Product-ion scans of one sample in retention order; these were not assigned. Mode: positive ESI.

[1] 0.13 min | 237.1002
219.1377/24
219.0580/42
159.0300/34
158.9924/30
157.0531/5
98.9749/100

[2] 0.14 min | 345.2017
345.2005/100
328.2051/15
328.1513/2
328.0802/67
328.0032/41
326.8818/5
282.8926/11
262.9818/43
251.0473/5
241.0688/3
234.0419/7
215.0265/3
181.0173/20
181.0083/6
180.9784/6
174.9889/4
174.9021/3
165.0029/4
152.9143/5
104.9922/25
98.9825/8
83.0840/5

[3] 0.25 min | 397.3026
338.9500/34
336.9658/7
336.9373/17
276.9985/15
276.9431/12
276.9366/6
276.9174/23
256.9505/100
216.9382/86
98.9704/5
88.1082/24
59.0610/26

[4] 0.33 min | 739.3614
730.8039/18
721.7949/21
693.3078/4
649.2809/27
649.2579/3
605.2444/35
553.0302/13
532.2197/10
527.0698/8
498.0320/12
477.2030/25
445.0423/7
433.1866/100
424.1861/7
389.1617/34
345.1370/8
337.0370/6
261.1225/25
217.0958/57
173.0725/33
155.0629/32
111.0359/3

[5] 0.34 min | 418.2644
401.2180/100
336.1165/6
302.7338/9
269.9928/4
251.1375/3
186.9819/5
177.1044/3
145.0761/5
133.0778/14
101.0579/4
89.0564/10

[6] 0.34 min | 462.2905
462.2847/100
445.2591/69
445.2328/3
402.1539/8
189.1148/4
145.0863/3
133.0863/9
89.0593/3

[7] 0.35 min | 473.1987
473.1982/100
390.8509/2
374.8749/3
361.0621/3
316.9214/9
308.8519/8
292.8743/78
276.9002/10
234.9193/4
218.9410/8
210.8723/2
136.9409/12
114.8949/2
112.8958/41

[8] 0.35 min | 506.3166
506.3239/28
489.3127/14
489.2881/100
446.0015/27
424.7516/35
424.2319/17
408.8115/13
408.1412/13
396.0538/36
324.7087/11
310.8444/7
308.8648/15
292.8705/36
286.0717/7
284.8007/14
276.9105/12
268.8247/17
188.1015/39
187.1023/22
136.9431/19
114.8939/14
112.8960/37

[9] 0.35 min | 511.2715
429.0275/9
428.7498/22
413.1062/13
413.0497/30
413.0204/26
399.0398/100
397.0584/8
397.0394/13
347.0562/20
347.0009/8
331.0783/37
330.9608/8
272.8396/25
270.8306/35
249.0287/40
189.0934/67
187.1001/15
167.0053/11
166.9489/40
151.1244/8
114.8962/39
112.8968/15

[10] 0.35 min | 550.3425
533.3235/81
533.3014/26
452.7892/100
452.1335/25
451.8065/94
386.1435/58
303.9473/61
295.8702/20
294.8768/96
294.8628/30
292.8763/80
285.9655/30
276.9171/68
272.8356/29
270.8368/87
220.9398/52
138.9358/38
136.9474/21
136.9367/24
116.8890/51
114.8929/75
112.8966/94

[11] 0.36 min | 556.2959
556.2994/40
513.1460/48
458.7005/71
458.1452/17
457.8781/91
433.2079/17
376.0975/21
360.7323/38
323.1702/36
310.8485/28
294.8643/18
293.8794/57
292.8754/100
278.0456/18
277.9562/33
276.9077/18
262.7608/41
234.9243/26
217.1093/30
155.0721/25
136.9442/37
112.8945/82

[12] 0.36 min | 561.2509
561.2498/100
543.1219/8
501.0083/5
478.9788/4
463.0183/13
462.9704/5
462.9491/5
397.0725/7
396.9889/7
396.9572/7
381.0084/18
363.1006/8
361.0474/5
315.0959/4
299.0130/13
298.9997/5
298.8663/6
283.0349/4
234.9064/5
136.9465/7
116.8920/8
114.8923/6

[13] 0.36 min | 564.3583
504.1075/30
481.9442/39
466.7834/100
465.9573/18
399.9281/14
383.9417/13
368.8012/12
317.9271/10
310.8561/20
308.8446/33
301.9528/47
300.9410/22
294.8725/43
293.8811/10
292.8767/47
286.7971/24
276.9112/18
270.8288/26
218.9482/20
136.9387/44
114.8901/17
112.8974/25

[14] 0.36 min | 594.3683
594.3652/9
577.3250/4
512.8730/11
496.8978/100
496.1885/3
414.8956/38
398.9243/25
332.8922/20
316.9199/91
300.9453/19
234.9156/35
218.9423/41
202.9768/3
136.9401/38
112.9032/3

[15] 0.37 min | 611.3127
611.3070/4
551.2054/2
551.0873/3
528.8602/2
528.8345/2
513.8823/5
513.2430/3
513.1413/4
513.0309/3
512.8738/98
511.1501/4
430.8716/9
414.8970/63
332.8938/81
316.9175/100
234.9165/86
218.9425/29
136.9399/60

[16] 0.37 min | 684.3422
649.3091/6
602.7753/16
586.8065/100
586.2922/5
512.8726/6
504.7980/6
488.8281/72
433.1977/5
414.8896/4
390.8548/13
390.8358/6
341.0180/3
332.8946/23
316.9176/11
308.8454/61
294.8793/3
292.8756/32
234.9221/8
234.9069/5
173.0776/4
136.9373/14
112.8970/15

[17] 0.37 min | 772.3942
772.3922/100
755.3572/21
712.1517/10
712.1215/20
674.3391/44
674.2192/20
649.3107/19
564.7514/14
492.8303/13
476.8560/29
433.2166/12
433.1888/20
415.9008/15
414.8882/15
332.8952/31
316.9213/17
308.8518/10
296.8688/13
292.8787/65
234.9199/35
218.9414/11
136.9407/26

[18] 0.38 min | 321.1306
321.1310/100
276.9062/3
261.0849/1
239.1054/1
238.9170/4
238.9068/4
236.9167/2
234.9107/2
222.9785/2
222.9411/8
222.8915/2
220.9404/20
140.9360/14
138.9386/33
136.9392/7
124.9241/1
122.9244/1
112.8976/1
94.9297/2

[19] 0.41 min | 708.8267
708.8253/73
626.8328/5
610.8806/10
610.8531/100
528.8508/17
512.8752/84
430.8639/4
425.1408/4
425.1175/4
414.8983/46
332.8972/62
316.9183/60
234.9158/55
218.9450/15
160.8943/3
136.9400/13

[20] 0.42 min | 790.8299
790.8350/58
692.8582/18
610.8647/16
610.8420/27
594.8727/41
528.8474/16
512.8738/49
496.8969/61
425.1205/5
415.2174/100
414.9018/31
414.2135/82
398.9166/15
340.8864/6
332.8949/21
316.9185/39
234.9172/12
218.9591/4
218.9419/12
136.9424/11

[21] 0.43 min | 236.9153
236.9143/45
176.8705/13
138.9388/100
136.9419/48

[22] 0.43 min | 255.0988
255.0993/100
238.1447/3
238.1353/7
211.0846/6
181.0735/6
178.0878/40
160.0800/5
136.9743/3
112.8986/3
96.9254/3
88.0250/7
65.0435/1

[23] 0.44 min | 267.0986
267.1011/100
129.0524/2
121.0714/12
121.0543/2
94.9324/13

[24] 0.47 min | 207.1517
207.1519/100
189.1518/7
189.1460/4
150.0897/3
73.0675/12
58.0680/23

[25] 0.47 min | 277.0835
277.0869/100
157.0161/12
98.9768/12

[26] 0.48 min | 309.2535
309.2537/100
292.2136/6
292.2010/16
291.2044/1
236.1653/25
208.1695/2
190.1655/2
170.1168/5
138.0896/2
125.0947/1
123.1164/14
112.8895/1
102.1313/2
81.0718/6
71.0914/1
67.0565/1

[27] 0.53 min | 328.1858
311.2174/14
311.1642/100
293.1706/19
283.1737/91
269.1135/70
252.0023/17
223.0708/88
216.0205/12
195.1297/8
195.0430/15
177.1147/18
175.9949/22
174.9864/7
151.0537/10
133.0839/19
98.9879/37
89.0623/22
88.1141/8
73.0304/14

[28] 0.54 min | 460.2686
460.2675/100
415.2176/48
415.1982/8
295.1209/1
281.1405/7
135.0795/10
133.0689/2
119.0872/23
107.0894/2
74.0974/5
69.0335/2

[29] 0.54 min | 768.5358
768.5385/18
751.5118/12
393.2868/59
376.2600/100

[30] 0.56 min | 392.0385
376.2560/100
296.9259/9
150.0261/2
149.0222/17

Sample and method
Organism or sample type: Homo sapiens
Study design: Study of how chronic exercise training and an acute exercise session affect metabolic risk factors and adipose tissue in overweight adults. Adipose tissue was sampled before and one hour after a 1 h exercise session. Pooled plasma, lipid standards and experiment pools serve as controls.
This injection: material: subcutaneous adipose tissue; method: QTOF positive mode; treatment: before acute exercise
Project: Metabolomics Workbench ST000777 - GNPS - Metabolic Adaptations to Chronic and Acute Exercise in Overweight Adults (ATX-Study) preliminary data
